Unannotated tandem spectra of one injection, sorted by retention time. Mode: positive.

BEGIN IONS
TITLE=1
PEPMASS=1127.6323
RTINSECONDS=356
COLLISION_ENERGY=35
896.161 23
996.090 22
1055.298 68
1068.252 13
1083.379 29
1106.884 100
1112.720 41
END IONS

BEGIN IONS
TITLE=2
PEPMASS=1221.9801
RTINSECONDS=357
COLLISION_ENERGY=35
534.196 4
573.415 2
667.112 3
766.326 5
778.250 14
858.151 3
866.310 6
878.203 16
879.170 2
890.168 14
978.061 21
990.088 53
1090.128 100
1091.107 6
1108.090 5
END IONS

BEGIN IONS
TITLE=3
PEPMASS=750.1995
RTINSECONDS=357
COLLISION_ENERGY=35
670.354 53
678.798 19
703.530 9
709.653 100
714.107 30
729.522 34
732.283 20
740.936 80
746.527 51
END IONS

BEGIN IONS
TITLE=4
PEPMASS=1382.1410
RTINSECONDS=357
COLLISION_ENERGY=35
1102.077 100
1142.591 53
1364.035 48
END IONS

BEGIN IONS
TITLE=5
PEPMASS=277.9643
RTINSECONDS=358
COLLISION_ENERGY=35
177.095 2
185.161 2
200.926 3
215.991 3
217.104 4
218.133 3
220.906 2
231.156 7
231.956 6
235.140 100
237.027 46
246.008 2
250.088 8
259.197 15
259.992 29
260.743 3
END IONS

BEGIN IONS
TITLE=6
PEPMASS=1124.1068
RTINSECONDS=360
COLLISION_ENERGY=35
779.351 46
789.976 26
867.375 15
879.213 14
991.298 100
992.095 40
1101.083 57
1106.769 9
END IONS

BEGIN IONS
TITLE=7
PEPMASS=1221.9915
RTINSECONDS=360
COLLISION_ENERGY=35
678.240 2
746.217 2
756.297 2
766.142 6
778.068 11
858.091 4
866.203 5
867.105 4
878.194 21
890.188 11
890.809 2
970.527 2
978.365 35
979.260 3
980.039 3
990.246 64
991.062 4
1070.312 7
1090.131 100
1091.140 13
1194.601 5
END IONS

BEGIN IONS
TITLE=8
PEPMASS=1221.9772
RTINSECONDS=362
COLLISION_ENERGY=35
654.125 4
655.207 3
766.525 2
778.286 11
858.231 6
866.389 3
867.244 3
878.128 23
890.110 22
958.331 2
970.238 4
978.084 36
979.308 3
990.128 49
991.288 4
1070.384 5
1090.101 100
1091.216 9
1140.415 2
END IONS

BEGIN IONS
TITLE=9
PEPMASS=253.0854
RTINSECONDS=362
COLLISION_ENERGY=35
81.046 3
127.041 4
129.038 8
131.136 3
141.022 4
151.070 29
163.940 6
169.217 3
175.082 13
177.025 6
179.218 3
180.938 6
185.192 3
187.018 4
193.167 4
195.173 8
197.047 24
207.039 15
209.227 5
210.901 7
211.956 53
216.140 5
217.157 13
225.070 32
230.100 8
231.929 6
235.251 100
238.029 17
END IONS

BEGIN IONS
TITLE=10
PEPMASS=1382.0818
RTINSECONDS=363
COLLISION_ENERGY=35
1067.981 12
1335.924 100
END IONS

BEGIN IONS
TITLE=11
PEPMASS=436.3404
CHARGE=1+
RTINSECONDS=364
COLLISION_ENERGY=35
149.088 4
261.301 2
340.963 4
391.026 100
391.709 5
395.104 10
404.761 3
417.364 4
418.170 4
419.112 6
END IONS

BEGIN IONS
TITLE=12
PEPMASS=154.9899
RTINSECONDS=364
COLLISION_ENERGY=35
113.874 100
END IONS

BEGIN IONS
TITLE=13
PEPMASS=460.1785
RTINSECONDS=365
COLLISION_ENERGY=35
133.033 3
283.216 2
345.198 3
363.396 3
414.353 4
415.333 6
417.052 2
419.203 100
429.857 3
433.954 8
442.257 5
448.307 8
450.788 2
451.786 7
460.177 8
END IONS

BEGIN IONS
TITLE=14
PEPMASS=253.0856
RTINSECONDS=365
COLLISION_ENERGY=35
90.038 5
95.049 5
129.030 7
141.186 5
151.053 57
151.883 4
161.054 8
167.094 9
173.089 7
174.870 13
176.990 10
186.934 8
191.212 5
193.105 19
195.109 9
197.166 38
207.147 20
209.156 12
211.161 12
212.029 56
217.113 11
221.101 5
225.149 23
229.932 4
235.170 100
237.275 4
238.154 9
239.073 8
END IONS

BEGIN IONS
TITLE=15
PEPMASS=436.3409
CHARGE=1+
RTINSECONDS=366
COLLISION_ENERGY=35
148.883 3
260.162 2
391.038 100
394.952 3
408.801 2
413.116 2
417.977 3
419.000 3
END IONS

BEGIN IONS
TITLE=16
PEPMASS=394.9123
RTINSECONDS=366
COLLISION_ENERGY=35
143.983 15
199.191 10
213.245 27
216.273 41
221.788 15
239.232 20
265.228 17
276.073 8
282.235 13
282.968 41
295.235 27
299.224 16
306.372 11
307.057 13
310.716 27
316.239 18
323.957 12
328.694 9
339.177 67
348.910 90
350.913 28
353.853 100
361.961 13
365.426 33
366.913 19
374.071 35
375.238 13
377.439 11
END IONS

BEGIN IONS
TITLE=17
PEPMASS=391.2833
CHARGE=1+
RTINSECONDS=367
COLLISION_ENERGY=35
148.968 100
149.986 41
167.085 13
167.850 6
261.861 3
279.015 16
279.902 12
295.228 3
302.993 4
303.971 3
350.905 15
354.984 4
364.341 5
365.290 7
371.370 6
371.974 5
373.956 2
375.252 3
END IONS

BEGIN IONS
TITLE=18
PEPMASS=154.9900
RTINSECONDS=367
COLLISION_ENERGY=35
113.860 100
END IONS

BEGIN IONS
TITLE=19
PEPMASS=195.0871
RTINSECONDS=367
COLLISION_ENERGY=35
89.051 4
110.033 4
133.063 4
134.920 3
138.076 100
139.133 3
149.091 4
151.031 7
152.972 3
153.882 7
163.122 6
167.086 4
177.029 22
END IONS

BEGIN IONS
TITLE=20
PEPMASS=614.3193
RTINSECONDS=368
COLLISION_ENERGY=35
430.148 23
468.154 24
487.833 9
492.978 29
516.822 50
526.944 11
533.645 16
541.543 14
560.122 32
565.049 31
568.937 9
570.837 17
572.794 100
577.051 41
585.811 50
586.889 50
593.680 32
595.182 30
595.874 50
596.510 22
597.462 61
END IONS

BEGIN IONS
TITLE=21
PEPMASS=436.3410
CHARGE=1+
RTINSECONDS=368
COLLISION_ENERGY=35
149.058 3
278.784 3
391.048 100
394.826 3
426.889 2
432.383 3
END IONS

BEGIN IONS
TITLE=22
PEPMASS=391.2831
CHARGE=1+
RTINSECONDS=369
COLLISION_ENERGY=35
114.156 2
148.991 100
149.926 48
166.957 24
167.996 10
260.990 3
261.709 8
280.075 13
333.224 4
338.238 2
346.961 3
347.796 2
350.820 13
361.822 2
366.900 3
374.165 14
END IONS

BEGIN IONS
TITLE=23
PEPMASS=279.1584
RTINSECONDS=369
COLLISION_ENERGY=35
109.082 2
149.018 57
167.027 94
201.068 17
205.051 100
207.113 3
208.886 3
214.938 8
233.077 28
235.122 6
236.084 9
237.148 4
237.942 45
243.197 11
251.039 9
252.049 3
253.023 2
261.069 35
276.844 3
END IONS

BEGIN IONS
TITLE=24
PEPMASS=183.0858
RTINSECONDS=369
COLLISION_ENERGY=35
141.870 100
147.026 6
165.053 13
END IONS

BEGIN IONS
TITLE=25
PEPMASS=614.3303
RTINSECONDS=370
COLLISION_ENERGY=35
405.468 12
408.736 10
466.962 51
476.938 48
534.040 12
560.761 100
568.069 10
570.600 28
572.759 25
575.956 10
578.841 12
582.235 53
587.019 30
596.159 64
597.428 81
END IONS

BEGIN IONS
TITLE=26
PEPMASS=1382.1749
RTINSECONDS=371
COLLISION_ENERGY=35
1323.022 100
END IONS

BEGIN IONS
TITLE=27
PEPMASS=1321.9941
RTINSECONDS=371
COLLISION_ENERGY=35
443.175 4
555.032 2
655.169 3
665.863 4
753.909 2
766.242 6
867.041 3
878.237 12
879.206 5
958.119 3
978.101 23
979.116 10
990.190 33
991.273 4
1078.097 18
1079.293 2
1090.213 77
1091.170 3
1170.160 4
1190.103 100
1191.124 3
1247.188 2
1284.728 4
1298.610 3
END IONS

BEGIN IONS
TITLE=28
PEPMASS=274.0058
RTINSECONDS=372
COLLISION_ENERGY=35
108.865 23
122.899 13
129.939 39
135.058 8
145.038 23
148.131 9
148.937 16
153.879 8
173.067 13
178.950 7
191.037 8
201.111 9
203.196 9
204.061 14
213.034 24
214.197 8
215.250 8
224.885 11
227.813 22
228.849 14
229.964 28
232.797 89
246.302 46
250.785 12
255.221 40
256.184 100
257.172 8
264.844 13
END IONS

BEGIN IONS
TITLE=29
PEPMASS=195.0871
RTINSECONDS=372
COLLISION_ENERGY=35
89.064 3
110.075 3
132.954 3
138.015 100
149.133 3
151.107 6
154.011 6
163.051 2
167.082 4
177.098 22
END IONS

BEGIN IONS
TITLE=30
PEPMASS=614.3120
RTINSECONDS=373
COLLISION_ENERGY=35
481.476 27
512.962 47
516.286 33
529.985 45
552.570 47
555.181 15
560.220 19
561.957 16
568.184 100
569.813 22
572.069 30
572.854 34
575.591 15
583.409 41
592.138 50
593.843 27
596.210 72
END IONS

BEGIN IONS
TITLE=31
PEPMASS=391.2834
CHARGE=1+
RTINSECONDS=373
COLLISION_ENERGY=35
149.043 100
150.021 49
166.903 11
168.046 13
226.261 5
234.139 2
260.297 11
261.250 4
262.040 8
279.133 22
280.038 19
293.100 5
304.122 3
332.208 4
335.281 2
337.150 3
345.916 7
346.990 2
347.696 5
351.000 20
363.970 5
367.977 3
368.995 5
373.979 22
381.277 7
END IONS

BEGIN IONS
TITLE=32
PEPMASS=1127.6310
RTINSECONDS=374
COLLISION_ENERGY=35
1056.014 44
1097.226 100
END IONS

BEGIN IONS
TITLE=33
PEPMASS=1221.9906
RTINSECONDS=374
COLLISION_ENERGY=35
554.082 3
667.156 3
746.256 4
766.136 12
778.149 8
779.187 2
837.914 2
878.176 18
879.078 5
890.113 16
978.037 25
979.119 6
990.215 39
991.201 3
1070.284 6
1090.161 100
1091.142 11
END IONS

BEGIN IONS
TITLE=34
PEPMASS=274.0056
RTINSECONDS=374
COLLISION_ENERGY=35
120.908 6
129.891 32
145.049 12
148.939 7
159.183 8
167.095 8
172.172 5
175.864 4
177.002 10
184.077 4
187.985 7
189.171 13
201.793 10
203.148 12
210.198 14
214.114 8
217.024 5
227.817 38
229.257 4
231.277 7
231.935 6
232.984 77
236.844 4
238.143 32
251.174 15
255.112 70
256.138 100
259.028 10
END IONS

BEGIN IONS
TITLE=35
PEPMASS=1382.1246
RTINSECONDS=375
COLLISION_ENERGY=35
1271.595 31
1296.132 60
1352.271 100
END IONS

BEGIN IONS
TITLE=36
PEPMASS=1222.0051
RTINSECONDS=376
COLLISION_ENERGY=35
766.040 4
778.179 9
866.071 2
878.255 21
879.099 4
890.266 6
978.239 20
979.181 7
990.228 47
991.114 2
1070.096 4
1090.218 100
1091.311 7
END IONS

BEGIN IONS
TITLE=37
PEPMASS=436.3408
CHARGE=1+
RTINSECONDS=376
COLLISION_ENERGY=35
137.075 4
148.946 5
308.984 3
341.302 5
364.095 17
390.996 27
392.063 100
393.146 10
395.823 9
406.764 3
407.819 3
413.480 3
414.384 3
416.729 3
419.377 4
427.419 5
428.246 6
END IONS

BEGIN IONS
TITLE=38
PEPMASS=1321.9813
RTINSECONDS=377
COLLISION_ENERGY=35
653.807 4
666.344 3
778.125 4
866.099 6
878.072 26
956.215 2
966.346 2
970.396 5
978.134 22
990.079 38
1070.358 6
1078.102 10
1090.148 76
1091.104 3
1170.197 6
1171.000 3
1190.208 100
1191.064 3
1207.964 5
1276.125 2
END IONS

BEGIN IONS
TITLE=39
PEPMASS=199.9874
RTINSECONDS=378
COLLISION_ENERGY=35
158.885 100
END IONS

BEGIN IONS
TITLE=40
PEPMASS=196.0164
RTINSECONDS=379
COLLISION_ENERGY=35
109.986 6
122.062 2
138.076 77
139.081 9
151.953 5
154.999 100
162.972 2
167.098 3
168.042 4
172.894 6
177.195 10
178.120 12
END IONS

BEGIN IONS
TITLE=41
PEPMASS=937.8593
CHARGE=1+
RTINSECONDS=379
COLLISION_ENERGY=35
417.486 100
685.961 47
END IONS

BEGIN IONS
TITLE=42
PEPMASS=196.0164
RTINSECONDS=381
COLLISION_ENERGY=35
132.992 3
138.078 83
139.066 12
150.999 6
151.897 7
154.955 100
163.083 3
167.142 3
168.062 2
172.951 3
176.968 3
178.098 11
END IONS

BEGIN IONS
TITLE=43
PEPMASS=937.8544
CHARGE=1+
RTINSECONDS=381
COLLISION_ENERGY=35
417.288 100
433.053 16
450.751 29
668.825 16
896.356 15
901.250 47
920.592 48
END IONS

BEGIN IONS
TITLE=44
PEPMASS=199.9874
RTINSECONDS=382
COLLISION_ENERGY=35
158.862 100
END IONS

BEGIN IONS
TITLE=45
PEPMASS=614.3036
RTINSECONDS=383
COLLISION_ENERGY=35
350.897 16
354.238 23
394.298 15
399.709 13
463.827 28
498.505 76
499.891 26
533.027 17
534.836 31
539.455 14
546.228 10
568.186 66
569.011 22
572.826 83
573.728 12
588.306 19
595.722 60
597.645 10
599.955 34
606.200 100
END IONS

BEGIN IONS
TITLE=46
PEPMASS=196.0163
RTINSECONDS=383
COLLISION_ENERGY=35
110.065 4
138.062 67
139.114 11
151.111 6
151.935 6
153.047 2
154.869 100
168.085 4
173.069 5
175.140 5
177.157 3
178.114 6
END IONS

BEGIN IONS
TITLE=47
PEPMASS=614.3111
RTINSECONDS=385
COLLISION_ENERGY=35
415.374 52
463.260 61
515.456 20
521.399 46
541.650 13
568.504 16
569.294 24
572.855 38
573.569 100
575.997 16
582.424 35
584.548 39
586.931 43
590.563 61
596.017 20
596.845 40
605.898 49
END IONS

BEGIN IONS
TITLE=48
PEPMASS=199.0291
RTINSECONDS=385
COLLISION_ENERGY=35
66.943 4
68.955 13
72.005 4
79.026 5
81.024 9
83.037 19
86.057 3
93.103 8
95.071 14
95.926 2
97.037 20
99.956 6
106.990 11
108.057 2
109.075 2
111.136 11
114.090 7
121.065 12
123.111 2
125.098 3
128.040 6
135.068 3
138.940 2
156.147 3
157.906 100
163.016 3
181.052 6
END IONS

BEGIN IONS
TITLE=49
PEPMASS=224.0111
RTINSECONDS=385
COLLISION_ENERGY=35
85.979 2
93.006 3
129.953 2
150.027 2
151.946 4
153.002 4
165.038 4
178.119 3
181.085 3
182.213 5
182.862 100
194.167 2
195.113 4
201.135 5
205.179 12
206.189 23
207.229 32
208.046 20
210.192 4
212.225 3
END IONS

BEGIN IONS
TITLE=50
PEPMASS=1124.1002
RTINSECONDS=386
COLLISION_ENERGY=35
679.129 7
740.002 21
871.040 24
879.134 16
889.823 71
892.151 15
990.390 19
991.255 73
992.240 100
1043.935 7
1105.759 14
END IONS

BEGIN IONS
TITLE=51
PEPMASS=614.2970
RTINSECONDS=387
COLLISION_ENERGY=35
333.398 14
378.218 19
412.143 21
525.862 19
538.235 37
553.855 17
556.980 100
569.607 9
572.475 30
578.871 14
585.613 14
588.586 9
590.709 47
592.956 70
595.637 74
596.418 13
602.883 20
END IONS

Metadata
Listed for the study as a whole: Petroselinum crispum, blank sample
MS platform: LTQ-FT (Thermo Fisher Scientific)
Run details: organism: Petroselinum crispum; tissue: root; cultivar: Paramount; treatment: cultivation shelf grown
Title: LC-MS analysis of parsley
